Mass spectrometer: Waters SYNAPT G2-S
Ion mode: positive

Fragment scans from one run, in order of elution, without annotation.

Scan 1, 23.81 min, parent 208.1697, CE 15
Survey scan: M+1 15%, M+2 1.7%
INTENSE (>40%)	192.1387; 193.1460; 208.1703
MODERATE (10-40%)	162.0904; 176.1059; 177.1134; 178.1222; 193.1405
FAINT (<10%)	122.0631; 130.9292; 134.0625; 136.0761; 136.8434; 148.0718; 151.1009; 163.1021; 176.1102; 178.1295; 179.1315; 193.1732; 194.1441; 194.1514

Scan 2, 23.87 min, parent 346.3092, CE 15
INTENSE (>40%)	240.2677; 254.2530; 256.2643
MODERATE (10-40%)	151.0384; 176.1486; 191.1521; 211.2061; 217.9997; 221.1606; 222.1295; 224.1052; 226.8171; 227.0727; 231.0583; 240.2601; 242.2878; 254.2462; 256.2579; 303.2052; 307.1932; 323.2822; 328.0701

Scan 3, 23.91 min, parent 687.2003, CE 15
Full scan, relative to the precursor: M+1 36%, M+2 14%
INTENSE (>40%)	221.0855; 341.0192; 342.0156; 343.0153; 431.0860
MODERATE (10-40%)	207.0343; 210.0318; 223.0793; 266.9953; 268.9899; 268.9960; 281.0524; 283.0463; 344.0106; 344.0187; 355.0684; 356.0671; 357.0704; 358.0669; 432.0804; 491.0497; 687.2095

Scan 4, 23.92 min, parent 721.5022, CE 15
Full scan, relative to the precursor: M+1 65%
INTENSE (>40%)	721.5012
MODERATE (10-40%)	112.8949; 112.8997; 126.1508; 149.0719; 176.8737; 206.1986; 240.1151; 260.8452; 271.8105; 286.7782; 325.2496; 328.7615; 457.7705; 479.2888; 508.3969; 546.4543; 549.3160; 552.3270; 575.5095; 606.3633; 671.7518

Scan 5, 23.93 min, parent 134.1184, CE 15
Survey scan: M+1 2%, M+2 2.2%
INTENSE (>40%)	103.0897; 109.2453; 119.2103; 131.3308

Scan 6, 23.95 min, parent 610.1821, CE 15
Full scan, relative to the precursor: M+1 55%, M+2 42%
INTENSE (>40%)	266.9991; 281.0513; 355.0683
MODERATE (10-40%)	147.0660; 221.0840; 222.0878; 268.0039; 282.0457; 326.9641; 356.0710; 357.0645; 400.9821
FAINT (<10%)	149.0463; 250.9635; 265.0205; 267.9961; 268.9951; 283.0507; 401.9896; 402.9838; 415.0286; 610.1793

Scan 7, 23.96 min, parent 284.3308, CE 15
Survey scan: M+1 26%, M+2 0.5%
INTENSE (>40%)	284.3307
FAINT (<10%)	108.0474; 110.0588; 121.0751; 128.0362; 144.9303; 145.1062; 172.0998; 178.8127; 178.9703; 182.0998; 186.0893; 192.9813; 196.0946; 203.1502; 225.2386; 226.1021; 227.0166; 248.9898; 255.1494; 266.9971; 267.6993

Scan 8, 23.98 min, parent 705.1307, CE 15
INTENSE (>40%)	705.1323
MODERATE (10-40%)	176.8749; 649.6521
FAINT (<10%)	139.9101; 139.9162; 190.8204; 235.2397; 268.0009; 310.3172; 360.3078; 407.3770; 437.4221; 499.1542; 502.0402; 511.9930; 515.8452; 546.5380; 677.5134; 678.4864; 691.0500; 691.9607; 703.5291

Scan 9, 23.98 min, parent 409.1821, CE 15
INTENSE (>40%)	268.2624; 409.1833
MODERATE (10-40%)	113.0786; 133.0679; 135.1125; 135.1210; 176.8748; 235.1203; 295.1837; 320.2514; 343.1833; 372.3206; 376.2275; 392.1751
FAINT (<10%)	107.0847; 166.0596; 211.1187; 231.1780; 317.8926; 327.0809; 376.0529; 394.7894

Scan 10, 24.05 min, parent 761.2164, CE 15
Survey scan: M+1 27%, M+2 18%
INTENSE (>40%)	147.0650; 221.0824; 281.0473; 281.0547; 282.0507; 283.0495; 341.0155; 343.0193; 355.0703; 417.0378
MODERATE (10-40%)	148.0656; 207.0325; 221.0886; 222.0823; 222.0909; 266.9973; 326.9674; 342.0163; 344.0185; 430.0856; 504.1046; 761.2221

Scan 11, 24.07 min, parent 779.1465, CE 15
INTENSE (>40%)	779.1396
MODERATE (10-40%)	227.1999; 282.0494; 372.6644; 463.4008; 507.4462; 535.4590; 693.1802; 766.7526
FAINT (<10%)	299.2576; 308.7638; 320.7698; 357.0625; 482.2455; 494.4008; 543.7216; 551.4948; 594.8531; 720.5342; 752.5004; 761.5509; 774.8224

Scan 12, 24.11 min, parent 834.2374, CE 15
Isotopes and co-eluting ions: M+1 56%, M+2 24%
INTENSE (>40%)	147.0659; 221.0848; 266.9986; 281.0509; 282.0509; 283.0485; 341.0199; 355.0696; 356.0690; 357.0683
MODERATE (10-40%)	207.0299; 222.0826; 267.9978; 268.9965; 326.9623; 342.0219; 355.0604; 357.0584; 357.0775; 358.0616; 358.0735; 417.0479

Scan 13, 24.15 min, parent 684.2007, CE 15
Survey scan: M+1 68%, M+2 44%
INTENSE (>40%)	221.0844; 341.0175; 429.0908
MODERATE (10-40%)	147.0662; 207.0326; 266.9990; 267.9990; 281.0517; 324.9855; 342.0166; 343.0170; 355.0672; 430.0878; 684.1974
FAINT (<10%)	222.0845; 268.9978; 282.0516; 355.0769; 356.0722; 357.0663; 400.9836; 431.0868

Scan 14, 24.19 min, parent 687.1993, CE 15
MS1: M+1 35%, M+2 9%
INTENSE (>40%)	341.0181; 342.0147; 343.0161; 355.0687; 431.0884
MODERATE (10-40%)	147.0660; 148.0659; 207.0315; 208.0318; 221.0822; 221.0882; 222.0854; 268.9940; 282.0533; 326.9896; 344.0139; 356.0696; 357.0657; 429.0866; 430.0893; 432.0860; 433.0761

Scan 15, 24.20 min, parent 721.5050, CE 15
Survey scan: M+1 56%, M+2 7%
INTENSE (>40%)	721.5070
MODERATE (10-40%)	112.8952; 125.1010; 135.1198; 149.0424; 185.0764; 207.1191; 281.2435; 319.8902; 327.7401; 329.1871; 372.7428; 411.8623; 429.0928; 443.8907; 465.4417; 537.1671; 563.4981; 588.7810; 652.0403; 705.4883; 706.1855

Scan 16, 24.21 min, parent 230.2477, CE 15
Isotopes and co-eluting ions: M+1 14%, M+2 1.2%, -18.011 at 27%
INTENSE (>40%)	143.0603; 143.0736; 160.0607; 160.0802; 162.0472; 164.0924; 171.0867; 174.1053; 181.9752; 187.1246; 188.2001; 191.1317; 192.2414; 198.1329; 212.2316; 214.1190; 214.1371; 216.1643

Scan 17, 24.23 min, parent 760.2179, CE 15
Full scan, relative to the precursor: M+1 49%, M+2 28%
INTENSE (>40%)	147.0661; 281.0510; 282.0517
MODERATE (10-40%)	207.0306; 221.0843; 266.9969; 283.0460; 283.0542; 326.9676; 327.9646; 341.0180; 342.0154; 343.0123; 355.0705; 415.0360; 417.0329; 431.0844; 505.1072; 506.1052; 760.2193
FAINT (<10%)	208.0381; 504.3720

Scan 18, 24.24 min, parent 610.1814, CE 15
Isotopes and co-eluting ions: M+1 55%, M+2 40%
INTENSE (>40%)	221.0846; 266.9991; 281.0513; 355.0696; 356.0721
MODERATE (10-40%)	147.0665; 265.0232; 267.9962; 268.0036; 283.0475; 326.9677; 357.0677; 400.9841
FAINT (<10%)	149.0482; 207.0352; 222.0826; 223.0859; 250.9673; 255.2328; 268.9931; 282.0522; 401.9826

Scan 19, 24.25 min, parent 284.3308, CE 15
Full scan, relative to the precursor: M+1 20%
INTENSE (>40%)	284.3314
FAINT (<10%)	142.0818; 146.0720; 168.0468; 173.9971; 182.0955; 183.1020; 193.9823; 203.0792; 210.1021; 218.1149; 222.9394; 230.0151; 235.9434; 240.2338; 250.9638; 250.9834; 251.9931; 268.0904; 268.1369; 268.1726; 268.9818

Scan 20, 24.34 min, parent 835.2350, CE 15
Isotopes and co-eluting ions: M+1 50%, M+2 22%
INTENSE (>40%)	221.0831; 267.0018; 281.0515; 282.0517; 355.0687; 356.0702; 357.0649
MODERATE (10-40%)	207.0316; 222.0843; 222.0917; 223.0840; 268.0019; 268.9945; 283.0511; 341.0174; 344.0214; 357.0742; 358.0717; 401.9863; 415.0353; 809.6004; 835.2346

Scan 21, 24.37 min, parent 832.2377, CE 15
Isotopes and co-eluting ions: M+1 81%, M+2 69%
INTENSE (>40%)	281.0515; 355.0698
MODERATE (10-40%)	147.0665; 207.0315; 221.0840; 266.9983; 282.0527; 326.9651; 341.0173; 356.0710; 357.0681; 400.9839; 415.0390; 429.0915; 503.1020
FAINT (<10%)	207.0367; 222.0837; 267.9962; 282.0457; 283.0514; 430.0868; 832.2328

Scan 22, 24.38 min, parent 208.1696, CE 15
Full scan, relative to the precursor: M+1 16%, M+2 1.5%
INTENSE (>40%)	192.1379; 193.1445; 208.1698
MODERATE (10-40%)	162.0915; 163.0997; 176.1072; 177.1155; 178.1245
FAINT (<10%)	117.0589; 136.0763; 148.0745; 151.0995; 160.0809; 165.1151; 177.1106; 179.1277; 193.1676; 194.1484

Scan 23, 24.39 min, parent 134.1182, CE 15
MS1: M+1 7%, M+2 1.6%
INTENSE (>40%)	119.0345; 120.0804

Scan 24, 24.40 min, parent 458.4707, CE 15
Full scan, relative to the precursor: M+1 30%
INTENSE (>40%)	366.4111; 458.4715
MODERATE (10-40%)	212.2367; 367.4067
FAINT (<10%)	107.0489; 112.8969; 123.0834; 134.1005; 186.1104; 213.2393; 278.1497; 359.2242; 366.8211; 367.4153; 368.4215; 385.0936; 390.1653; 392.6731; 398.7650; 426.3401; 429.3102; 456.8230

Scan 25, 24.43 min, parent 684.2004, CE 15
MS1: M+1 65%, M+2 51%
INTENSE (>40%)	341.0191; 355.0696; 429.0872
MODERATE (10-40%)	147.0661; 207.0332; 221.0847; 266.9993; 281.0510; 324.9853; 342.0175; 343.0162; 356.0684; 400.9861; 430.0907; 431.0873; 684.2051
FAINT (<10%)	148.0685; 222.0883; 223.0805; 357.0699; 401.9794; 402.9857

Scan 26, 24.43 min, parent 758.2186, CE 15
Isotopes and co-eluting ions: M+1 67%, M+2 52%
INTENSE (>40%)	281.0503; 341.0170
MODERATE (10-40%)	147.0661; 207.0327; 221.0843; 266.9985; 282.0516; 342.0183; 355.0705; 415.0366; 429.0861; 503.1105
FAINT (<10%)	149.0461; 282.0578; 283.0469; 326.9643; 343.0158; 356.0649; 417.0347; 430.0857; 504.1101; 758.2088

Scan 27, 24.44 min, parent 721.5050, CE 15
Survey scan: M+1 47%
INTENSE (>40%)	112.8966; 449.5415; 499.1464; 549.3519; 565.6964; 710.8741
MODERATE (10-40%)	139.9132; 171.1027; 179.1812; 196.0824; 243.1240; 432.6607; 442.1176; 482.5667; 483.1765; 523.4805; 571.6565; 572.7805; 626.7319; 689.3083; 692.6488; 696.9753

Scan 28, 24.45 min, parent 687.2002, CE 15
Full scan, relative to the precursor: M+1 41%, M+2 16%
INTENSE (>40%)	221.0822; 281.0499; 341.0161; 343.0159; 431.0863
MODERATE (10-40%)	147.0646; 148.0620; 148.0698; 150.0485; 207.0331; 209.0305; 223.0814; 266.9964; 268.9924; 282.0517; 283.0487; 342.0170; 344.0215; 356.0731; 357.0725; 402.9851; 430.0871

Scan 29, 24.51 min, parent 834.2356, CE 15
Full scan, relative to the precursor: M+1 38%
INTENSE (>40%)	281.0499; 355.0706; 356.0676
MODERATE (10-40%)	147.0670; 207.0320; 221.0798; 221.0853; 222.0871; 266.9972; 268.0002; 268.9958; 282.0507; 283.0477; 341.0226; 342.0149; 343.0170; 356.0788; 357.0646; 358.0691; 834.2332
FAINT (<10%)	327.9655; 357.0789

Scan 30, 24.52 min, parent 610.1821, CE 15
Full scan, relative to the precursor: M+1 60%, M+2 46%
INTENSE (>40%)	266.9988; 281.0510; 355.0691
MODERATE (10-40%)	221.0840; 268.0004; 282.0506; 326.9656; 356.0727; 400.9862
FAINT (<10%)	147.0645; 147.0686; 223.0832; 255.2290; 265.0185; 268.9971; 356.0609; 357.0659; 357.0735; 401.9818; 402.9769; 402.9849; 610.1784

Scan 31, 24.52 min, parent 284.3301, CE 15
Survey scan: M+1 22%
INTENSE (>40%)	284.3303
FAINT (<10%)	134.0726; 136.0507; 149.1319; 150.0576; 152.0690; 162.1467; 178.9702; 181.1378; 184.0703; 184.1709; 192.9822; 200.1551; 210.1720; 240.1453; 240.2337; 245.1711; 250.9744; 259.2070; 266.1855; 268.9934; 270.1276

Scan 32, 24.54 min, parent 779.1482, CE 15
INTENSE (>40%)	779.1484
FAINT (<10%)	151.0793; 158.0400; 183.1399; 207.1757; 272.7985; 284.2673; 329.3216; 350.1212; 352.7434; 372.6577; 406.7072; 436.3805; 499.1536; 508.7466; 509.3708; 557.8705; 583.9979; 648.4870; 714.7457; 718.2664; 763.6086

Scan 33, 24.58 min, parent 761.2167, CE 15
INTENSE (>40%)	147.0660; 281.0503; 282.0518; 283.0449
MODERATE (10-40%)	149.0651; 207.0334; 221.0841; 224.0816; 267.0020; 283.0552; 284.0506; 328.9626; 341.0168; 342.0167; 343.0118; 355.0685; 415.0370; 416.0339; 430.0931; 504.1025; 505.1054; 761.2214

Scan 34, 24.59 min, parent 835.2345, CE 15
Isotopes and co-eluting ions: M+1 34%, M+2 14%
INTENSE (>40%)	281.0509; 282.0484; 355.0672; 356.0664; 357.0651
MODERATE (10-40%)	147.0678; 207.0329; 209.0267; 221.0833; 221.0891; 223.0826; 266.9967; 267.0025; 267.9995; 268.9922; 283.0447; 283.0503; 341.0161; 343.0143; 357.0594; 358.0637; 835.2223

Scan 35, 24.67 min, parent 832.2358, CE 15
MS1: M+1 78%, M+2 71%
INTENSE (>40%)	221.0841; 281.0515; 355.0689
MODERATE (10-40%)	147.0661; 207.0338; 222.0834; 266.9999; 282.0507; 326.9663; 341.0174; 356.0705; 357.0668; 429.0878; 832.2376
FAINT (<10%)	149.0460; 266.9932; 268.0013; 269.0022; 283.0448; 299.0641; 415.0319; 415.0422

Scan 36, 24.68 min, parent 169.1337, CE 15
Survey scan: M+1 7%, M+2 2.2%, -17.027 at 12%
INTENSE (>40%)	100.0773; 128.9995; 134.9926; 137.0753; 153.0675; 153.1378

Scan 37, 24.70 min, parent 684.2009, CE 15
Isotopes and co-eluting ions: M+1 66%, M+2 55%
INTENSE (>40%)	221.0853; 341.0178; 355.0689
MODERATE (10-40%)	147.0665; 207.0318; 207.0363; 266.9995; 268.0001; 281.0511; 324.9874; 342.0184; 343.0148; 356.0677; 400.9849; 429.0844; 429.0924; 430.0930; 684.1966
FAINT (<10%)	223.0824; 282.0487; 357.0701; 431.0813

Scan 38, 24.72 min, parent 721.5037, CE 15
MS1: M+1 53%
INTENSE (>40%)	112.8966; 119.0677; 148.1113; 149.1307; 176.8756; 197.0806; 286.7768; 294.8456; 311.2271; 322.7086; 327.2905; 336.3193; 384.7717; 425.3349; 482.3266; 485.0952; 497.3354; 506.9146; 532.5118; 596.4050; 661.4693; 687.3112

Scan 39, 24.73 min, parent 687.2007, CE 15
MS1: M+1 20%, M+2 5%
INTENSE (>40%)	221.0832; 341.0185; 342.0154; 343.0161
MODERATE (10-40%)	147.0656; 149.0637; 207.0332; 209.0331; 223.0787; 224.0836; 282.0505; 282.0581; 283.0471; 324.9881; 344.0159; 355.0721; 357.0730; 430.0880; 431.0751; 431.0866; 431.0967; 687.2019

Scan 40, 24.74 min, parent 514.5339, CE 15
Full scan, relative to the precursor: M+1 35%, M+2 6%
INTENSE (>40%)	422.4706; 514.5316
MODERATE (10-40%)	240.2690; 423.4702; 423.4778
FAINT (<10%)	118.0664; 170.1798; 183.1493; 212.2403; 226.2565; 241.2703; 241.9863; 242.2716; 288.1136; 296.1781; 339.0703; 357.2290; 398.3888; 424.4810; 431.1278; 498.3466; 501.4314

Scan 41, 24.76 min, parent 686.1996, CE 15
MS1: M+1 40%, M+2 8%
INTENSE (>40%)	266.9984; 342.0187; 429.0852; 431.0876
MODERATE (10-40%)	147.0660; 207.0313; 207.0362; 221.0857; 222.0865; 223.0813; 281.0510; 282.0532; 341.0173; 341.0239; 343.0089; 343.0172; 355.0693; 356.0595; 356.0714; 357.0672; 430.0920; 686.1991

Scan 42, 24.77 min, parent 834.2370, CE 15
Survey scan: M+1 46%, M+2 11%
INTENSE (>40%)	221.0845; 281.0505; 355.0692; 356.0711; 357.0645
MODERATE (10-40%)	147.0651; 207.0348; 222.0844; 223.0833; 266.9970; 267.0034; 267.9987; 282.0484; 282.0545; 283.0473; 326.9650; 328.9677; 342.0153; 342.0220; 343.0216; 415.0338; 834.2389

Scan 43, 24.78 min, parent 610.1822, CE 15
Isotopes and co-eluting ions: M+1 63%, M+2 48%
INTENSE (>40%)	266.9995; 281.0495; 355.0692
MODERATE (10-40%)	147.0664; 221.0837; 267.9977; 281.0566; 356.0706; 357.0659; 400.9833; 415.0372
FAINT (<10%)	149.0415; 222.0878; 250.9677; 265.0271; 269.0009; 326.9668; 358.0669; 401.9878; 416.0390; 417.0324; 610.1787

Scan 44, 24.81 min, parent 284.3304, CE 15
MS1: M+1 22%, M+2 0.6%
INTENSE (>40%)	284.3313
FAINT (<10%)	128.9537; 149.0942; 155.0800; 165.1094; 179.9984; 180.0873; 181.0489; 194.0487; 194.9546; 198.1074; 199.1238; 201.0562; 208.1174; 210.1861; 212.2237; 220.9786; 228.1562; 238.0976; 240.2301; 252.9460; 252.9612

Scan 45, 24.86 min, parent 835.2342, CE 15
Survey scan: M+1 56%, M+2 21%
INTENSE (>40%)	221.0829; 223.0820; 281.0508; 355.0673; 356.0689; 357.0662
MODERATE (10-40%)	147.0637; 147.0691; 148.0676; 207.0327; 208.0391; 222.0812; 223.0772; 258.7663; 282.0486; 283.0508; 284.0489; 341.0137; 344.0146; 402.9822; 417.0295; 835.2242

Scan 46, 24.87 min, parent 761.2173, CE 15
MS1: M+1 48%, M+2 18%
INTENSE (>40%)	281.0513; 282.0518; 283.0467; 341.0178
MODERATE (10-40%)	147.0636; 147.0699; 207.0318; 221.0855; 222.0841; 283.0550; 284.0538; 327.9650; 342.0116; 343.0120; 343.0202; 344.0216; 357.0656; 358.0705; 416.0348; 417.0327; 505.0980; 761.2150

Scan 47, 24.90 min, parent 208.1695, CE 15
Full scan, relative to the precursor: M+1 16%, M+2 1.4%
INTENSE (>40%)	178.1222; 192.1382; 193.1447; 208.1696
MODERATE (10-40%)	162.0910; 176.1065; 177.1142
FAINT (<10%)	148.0731; 163.0992; 165.1118; 179.1236; 192.1969; 193.1677; 194.1514; 201.2494

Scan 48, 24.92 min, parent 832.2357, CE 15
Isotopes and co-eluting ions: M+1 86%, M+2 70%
INTENSE (>40%)	221.0842; 281.0512; 355.0702
MODERATE (10-40%)	147.0655; 207.0305; 267.0004; 282.0537; 326.9675; 341.0134; 341.0210; 356.0678; 357.0692; 415.0325; 832.2405
FAINT (<10%)	222.0835; 342.0175; 356.0769; 400.9796; 400.9870; 416.0374; 429.0861; 503.1136

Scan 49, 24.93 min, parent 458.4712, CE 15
INTENSE (>40%)	458.4695
MODERATE (10-40%)	212.2385; 366.4059; 366.4144; 367.4077
FAINT (<10%)	112.8964; 121.0666; 121.0987; 169.1024; 198.2237; 212.2306; 213.2405; 213.2469; 243.1334; 281.7150; 291.2875; 346.2634; 346.3172; 370.0747; 433.3352; 440.0123; 447.2541

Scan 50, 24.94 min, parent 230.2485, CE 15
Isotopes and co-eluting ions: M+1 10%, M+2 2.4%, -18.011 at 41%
INTENSE (>40%)	115.0557; 128.0512; 130.0646; 131.0733; 131.1382; 146.0954; 152.0433; 156.0468; 161.0818; 163.1302; 164.1712; 172.1155; 185.0948; 187.1340; 190.0972; 199.1191; 200.1228; 202.1618; 212.2392; 230.2486
MODERATE (10-40%)	178.1222; 202.8372

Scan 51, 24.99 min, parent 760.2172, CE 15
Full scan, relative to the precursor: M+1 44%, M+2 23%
INTENSE (>40%)	281.0508; 282.0525
MODERATE (10-40%)	147.0644; 147.0688; 207.0343; 221.0800; 221.0857; 222.0859; 266.9983; 283.0495; 326.9634; 341.0138; 341.0208; 342.0184; 343.0139; 355.0699; 429.0896; 505.1072
FAINT (<10%)	342.0116; 431.0853; 504.0999; 760.2086
